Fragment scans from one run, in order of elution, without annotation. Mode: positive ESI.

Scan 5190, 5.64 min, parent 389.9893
128.955 999

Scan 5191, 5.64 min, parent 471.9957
128.957 999; 250.902 32; 292.963 32; 307.988 80; 413.099 32

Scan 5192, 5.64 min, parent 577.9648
52.073 104; 95.911 104; 120.010 104; 128.957 974; 141.150 104; 159.995 104; 164.041 208; 211.223 104; 234.932 208; 316.938 999; 329.964 311; 331.938 997; 352.018 415; 362.984 208; 374.004 311; 398.946 311; 411.974 863; 413.945 801; 429.975 311; 451.932 208; 455.987 415; 495.950 208

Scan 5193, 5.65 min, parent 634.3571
128.957 5; 552.841 5; 617.330 5; 634.356 999

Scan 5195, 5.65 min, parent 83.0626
40.018 30; 42.035 999; 43.043 30; 52.993 30; 54.042 61; 56.051 30; 66.037 30; 83.066 61

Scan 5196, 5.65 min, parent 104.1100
42.034 50; 44.050 419; 45.034 538; 58.066 674; 59.076 50; 60.082 999; 104.112 126

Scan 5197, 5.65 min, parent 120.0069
56.051 999; 57.035 199; 58.066 130; 59.075 55; 74.061 253; 102.092 173

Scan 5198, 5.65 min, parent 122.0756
42.035 999; 54.036 187; 81.047 172

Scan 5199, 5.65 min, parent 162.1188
43.019 967; 44.051 57; 45.058 41; 57.034 204; 58.066 168; 59.075 122; 60.082 955; 85.031 999; 102.094 638; 103.042 799; 162.116 154

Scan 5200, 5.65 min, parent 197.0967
41.039 68; 43.019 68; 44.048 34; 45.059 34; 57.034 169; 58.065 101; 59.076 68; 59.905 34; 60.081 601; 61.030 34; 70.960 34; 72.940 68; 81.047 135; 85.030 999; 91.959 34; 95.060 34; 102.094 596; 103.042 652; 122.077 34; 123.082 34; 152.070 68; 162.118 307

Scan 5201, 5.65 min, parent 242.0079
58.065 114; 62.984 999; 90.961 38; 98.980 114; 112.962 38; 117.989 76; 120.008 637; 141.042 38; 141.864 38; 141.988 114; 155.042 38; 160.043 38; 175.034 33; 176.792 33; 182.966 33; 183.073 33; 184.836 33; 186.145 33; 187.988 33; 188.191 33; 188.855 33; 227.877 38

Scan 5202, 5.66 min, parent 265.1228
81.047 78; 122.075 999; 144.052 179

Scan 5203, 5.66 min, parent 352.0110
81.048 89; 122.075 999; 128.958 163; 144.052 180

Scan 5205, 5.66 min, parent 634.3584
617.326 5; 634.360 999

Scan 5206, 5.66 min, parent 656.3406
634.356 753; 656.337 999

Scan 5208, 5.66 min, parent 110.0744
41.040 428; 42.036 428; 44.020 428; 44.961 428; 45.931 428; 47.066 428; 47.910 428; 50.928 428; 54.929 428; 55.048 428; 56.052 999; 66.032 500; 67.942 428; 68.052 428; 69.045 500; 69.989 428; 75.909 428; 79.028 428; 81.048 428; 83.066 999; 84.964 428; 87.116 500

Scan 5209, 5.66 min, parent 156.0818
56.053 89; 81.046 76; 82.054 167; 83.062 560; 93.045 368; 95.061 105; 96.056 110; 110.074 999

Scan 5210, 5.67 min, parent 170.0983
56.049 79; 68.049 67; 81.046 110; 83.062 443; 93.047 30; 95.062 35; 96.071 253; 97.080 114; 107.062 36; 109.078 141; 124.091 999; 125.072 38

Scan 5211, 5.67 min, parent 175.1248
60.058 59; 70.067 999; 124.088 106

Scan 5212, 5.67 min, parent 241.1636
50.056 33; 58.066 264; 62.984 33; 70.067 188; 81.033 33; 84.082 132; 96.064 33; 98.098 33; 98.977 999; 116.078 66; 128.112 227; 130.100 33; 134.062 33; 144.111 33; 149.088 33; 188.079 33; 196.098 132; 196.961 33; 213.174 66; 215.239 33; 223.984 33

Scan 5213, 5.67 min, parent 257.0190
48.018 87; 51.946 87; 62.981 507; 83.061 203; 84.082 101; 98.977 101; 110.075 203; 120.007 999; 141.988 304; 154.029 101; 162.030 87; 162.947 87; 164.214 87; 165.810 87; 166.967 87; 167.069 87; 167.834 87; 169.197 87; 172.048 87; 173.096 87; 241.161 203; 254.970 101

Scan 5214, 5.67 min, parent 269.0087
104.995 999; 128.957 42; 141.987 32

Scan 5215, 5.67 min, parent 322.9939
84.965 92; 104.994 225; 110.934 31; 120.994 31; 122.072 31; 128.955 999; 145.044 31; 145.168 31; 162.118 92; 164.907 31; 173.052 31; 191.055 122; 218.981 31; 220.120 61; 226.061 31; 266.132 31; 268.168 31; 285.181 31

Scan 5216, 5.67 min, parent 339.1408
62.980 24; 82.028 24; 120.005 195; 122.012 24; 128.962 47; 141.987 24; 144.934 24; 155.051 47; 160.004 71; 167.041 24; 185.063 95; 191.039 24; 195.085 71; 216.086 71; 246.086 47; 252.103 121; 264.098 47; 282.116 445; 308.119 47; 309.133 389; 321.120 47; 339.136 999

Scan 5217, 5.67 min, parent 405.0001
69.043 33; 120.013 33; 128.955 999; 185.063 33; 195.023 33; 216.067 33; 217.070 33; 264.071 66; 268.016 33; 281.019 33; 282.114 66; 291.124 33; 309.133 33; 322.989 33; 330.795 33; 331.094 33; 339.141 132; 340.071 33; 344.108 33; 360.074 33; 375.081 33

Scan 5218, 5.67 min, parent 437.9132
52.079 78; 55.029 78; 85.958 78; 102.875 78; 118.020 78; 128.955 682; 176.956 78; 178.179 78; 218.886 78; 234.923 233; 247.954 78; 254.171 78; 278.936 78; 282.033 78; 287.957 311; 288.163 78; 305.969 155; 318.070 78; 331.972 78; 340.890 999; 376.113 78; 393.910 78

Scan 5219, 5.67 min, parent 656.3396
128.957 8; 340.890 8; 420.210 12; 491.270 8; 509.262 8; 519.688 8; 639.311 8; 654.312 8; 656.344 999

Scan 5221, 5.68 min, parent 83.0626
41.029 35; 42.035 999; 44.033 35; 44.954 35; 45.955 35; 46.971 35; 48.016 35; 48.973 40; 50.028 40; 51.041 35; 52.007 35; 55.018 35; 56.049 81; 56.920 35; 60.989 35; 64.996 35; 66.037 81; 67.074 35; 67.895 40; 69.899 35; 71.044 35; 77.110 35

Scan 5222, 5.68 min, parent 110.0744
42.037 333; 43.042 285; 45.997 285; 47.020 285; 51.005 285; 52.020 333; 54.037 666; 55.042 285; 56.052 999; 66.035 666; 68.041 285; 68.912 285; 69.014 285; 69.999 285; 73.034 285; 74.066 333; 77.939 285; 79.915 285; 81.046 285; 82.055 333; 83.061 999; 93.049 333

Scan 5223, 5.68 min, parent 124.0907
42.035 999

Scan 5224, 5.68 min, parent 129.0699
56.050 267; 61.975 48; 66.035 81; 83.062 999; 84.966 85

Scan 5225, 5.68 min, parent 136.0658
56.050 125; 66.036 50; 67.030 50; 83.062 999; 84.964 50; 91.056 50; 92.027 75; 109.013 100; 119.039 479; 136.066 153

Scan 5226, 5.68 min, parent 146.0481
42.038 142; 43.055 330; 45.036 165; 59.064 165; 60.057 165; 62.931 165; 69.036 330; 72.084 496; 82.066 330; 83.064 330; 84.084 165; 86.064 330; 87.048 330; 101.034 165; 113.020 165; 115.028 999; 118.148 165; 119.040 330; 120.906 165; 128.044 165; 130.094 165; 146.046 330

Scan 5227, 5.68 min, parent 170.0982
56.050 80; 68.052 85; 81.045 107; 83.061 433; 95.062 38; 96.071 203; 97.079 103; 109.079 122; 124.090 999; 125.073 47

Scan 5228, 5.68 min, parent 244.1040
42.034 38; 72.081 999; 81.046 38; 83.062 79; 96.072 97; 97.076 51; 109.078 51; 124.093 238

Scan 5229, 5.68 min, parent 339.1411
53.067 17; 55.937 17; 72.083 70; 117.066 17; 120.008 52; 146.983 17; 155.085 17; 156.988 17; 160.001 17; 167.043 17; 185.065 52; 195.019 35; 205.060 35; 208.106 17; 234.084 17; 252.103 108; 264.098 35; 282.114 247; 295.147 35; 309.131 232; 321.135 35; 339.141 999

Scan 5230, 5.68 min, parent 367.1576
81.051 39; 122.072 639; 128.954 128; 176.148 39; 182.074 97; 210.063 131; 228.077 999; 244.165 39; 246.088 198; 278.999 39; 282.104 39; 309.146 39; 339.154 58

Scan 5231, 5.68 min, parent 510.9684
75.107 64; 122.074 64; 128.955 321; 158.152 64; 164.033 64; 171.981 64; 174.850 64; 194.076 64; 197.916 64; 209.129 64; 210.075 128; 221.955 64; 228.079 192; 234.930 128; 237.145 128; 246.088 128; 286.938 64; 316.938 192; 331.943 999; 344.968 321; 367.017 128; 389.010 128

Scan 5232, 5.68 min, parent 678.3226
41.040 7; 102.912 7; 128.958 7; 164.040 7; 170.050 7; 179.945 7; 202.944 7; 229.120 7; 239.016 14; 244.960 7; 253.032 7; 294.083 7; 303.939 7; 307.981 7; 331.941 7; 351.752 7; 352.667 7; 494.959 14; 634.353 14; 648.308 14; 661.337 14; 678.322 999

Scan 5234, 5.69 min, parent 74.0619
40.405 500; 42.038 999; 43.036 428; 44.049 500; 45.038 428; 46.048 428; 47.979 428; 51.947 428; 52.170 428; 52.322 428; 52.752 428; 52.892 428; 53.166 428; 53.317 428; 54.906 428; 55.787 428; 55.891 428; 56.052 428; 56.326 428; 57.031 500; 57.272 428; 58.030 500

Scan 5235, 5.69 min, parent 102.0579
41.041 230; 41.911 66; 42.034 384; 43.058 230; 44.019 66; 44.936 66; 46.031 77; 46.997 66; 50.973 66; 53.016 77; 56.050 950; 56.970 66; 57.892 66; 58.068 999; 59.076 230; 60.063 66; 61.028 66; 66.004 66; 67.018 66; 67.998 66; 73.932 77; 83.903 77

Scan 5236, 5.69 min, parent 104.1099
42.036 101; 44.051 402; 45.033 584; 56.048 51; 58.067 997; 59.076 101; 60.082 999; 104.110 126

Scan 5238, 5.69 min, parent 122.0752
42.034 999; 54.034 188; 56.050 40; 80.051 50; 81.046 227

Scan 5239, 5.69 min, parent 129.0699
56.051 262; 61.975 69; 66.036 93; 83.062 999; 84.966 54

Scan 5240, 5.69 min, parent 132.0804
41.038 57; 43.030 277; 44.050 999; 58.066 85; 68.052 279; 83.061 153; 86.063 195; 90.058 87

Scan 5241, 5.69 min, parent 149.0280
41.997 72; 43.057 72; 44.983 84; 46.995 169; 47.995 169; 57.031 72; 57.963 72; 58.069 169; 59.996 72; 62.983 84; 65.040 999; 67.032 84; 68.051 84; 74.006 337; 75.009 253; 86.064 169; 88.022 84; 89.026 84; 93.039 169; 106.072 169; 117.875 84; 121.033 84

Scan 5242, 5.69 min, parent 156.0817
56.051 54; 68.052 31; 69.045 104; 81.046 47; 82.056 86; 83.062 315; 93.045 155; 96.058 999; 110.075 417; 138.067 40

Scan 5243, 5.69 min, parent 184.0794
42.035 41; 45.033 145; 56.052 41; 60.083 118; 68.051 41; 70.066 41; 71.073 216; 80.975 41; 83.062 163; 86.098 690; 93.049 41; 96.056 168; 98.988 391; 101.013 41; 104.113 41; 110.072 124; 111.006 62; 125.004 999; 138.070 41; 166.071 103; 184.078 41

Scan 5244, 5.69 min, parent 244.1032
44.050 34; 70.065 75; 72.083 999; 84.046 34

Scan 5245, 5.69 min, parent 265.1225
81.047 67; 122.075 999; 144.052 171

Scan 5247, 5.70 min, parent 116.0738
70.069 999

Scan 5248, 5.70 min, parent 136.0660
42.038 32; 43.028 32; 46.053 32; 46.902 32; 48.013 32; 49.070 32; 55.028 38; 59.083 38; 65.013 75; 67.034 75; 70.069 75; 80.057 38; 82.046 38; 91.061 151; 92.030 113; 94.043 113; 105.883 38; 106.038 38; 109.054 75; 119.040 999; 127.907 38; 136.065 679

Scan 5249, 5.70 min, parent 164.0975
42.038 52; 43.018 69; 44.050 69; 45.023 35; 55.055 93; 56.049 35; 57.034 69; 59.039 35; 60.081 69; 62.984 999; 67.042 35; 72.084 35; 73.068 35; 74.025 86; 75.045 35; 81.046 35; 82.065 311; 83.050 346; 100.078 139; 104.102 52; 105.044 94; 120.005 52

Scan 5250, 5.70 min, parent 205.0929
46.068 666; 60.080 666; 62.989 333; 78.958 333; 80.016 333; 82.066 333; 83.051 666; 85.025 333; 86.032 999; 87.041 333; 100.079 666; 110.061 333; 118.070 333; 118.994 333; 125.047 333; 130.051 333; 138.900 285; 142.064 333; 147.033 333; 162.136 333; 188.075 333; 203.241 333

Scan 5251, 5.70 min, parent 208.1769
47.071 41; 51.961 41; 57.035 41; 59.050 41; 62.985 83; 66.023 41; 72.892 41; 93.039 41; 96.032 41; 99.103 41; 100.035 41; 115.996 41; 123.068 41; 134.158 41; 136.079 41; 139.835 35; 178.119 41; 188.947 41; 192.142 124; 193.151 343; 193.861 41; 208.177 999

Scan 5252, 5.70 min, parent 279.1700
57.071 89; 149.028 999; 201.049 100

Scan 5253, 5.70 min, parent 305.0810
62.985 91; 83.057 30; 94.113 30; 95.057 30; 110.078 61; 112.088 122; 120.005 570; 124.082 91; 149.026 258; 150.058 91; 152.077 61; 164.034 999; 199.097 61; 200.083 61; 203.116 61; 214.097 91; 226.109 91; 232.127 61; 243.094 61; 244.123 91; 270.097 91; 279.103 61

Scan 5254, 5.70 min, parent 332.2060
46.066 49; 53.004 32; 70.064 32; 102.058 32; 115.094 32; 116.073 65; 120.002 32; 128.957 999; 141.990 49; 150.063 32; 164.036 49; 168.044 32; 181.981 81; 203.156 49; 314.192 32; 332.202 81

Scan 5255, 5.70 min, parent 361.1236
84.049 55; 94.868 55; 116.076 110; 120.011 55; 128.962 165; 138.118 55; 142.062 55; 149.035 55; 153.063 55; 156.022 55; 163.997 55; 171.058 55; 173.091 55; 175.969 55; 217.060 110; 269.110 110; 274.089 219; 287.114 165; 313.097 219; 315.150 110; 331.114 629; 361.125 999

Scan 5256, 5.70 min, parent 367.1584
122.074 383; 128.957 47; 182.070 114; 210.067 119; 228.077 999; 246.090 200

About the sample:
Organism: Homo sapiens
MS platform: ABI Sciex 6600 TripleTOF
Run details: genotype: YEATS8 knockdown; material: breast cancer cells; strain: MCF-7; sample source: MCF-7 cell
Study: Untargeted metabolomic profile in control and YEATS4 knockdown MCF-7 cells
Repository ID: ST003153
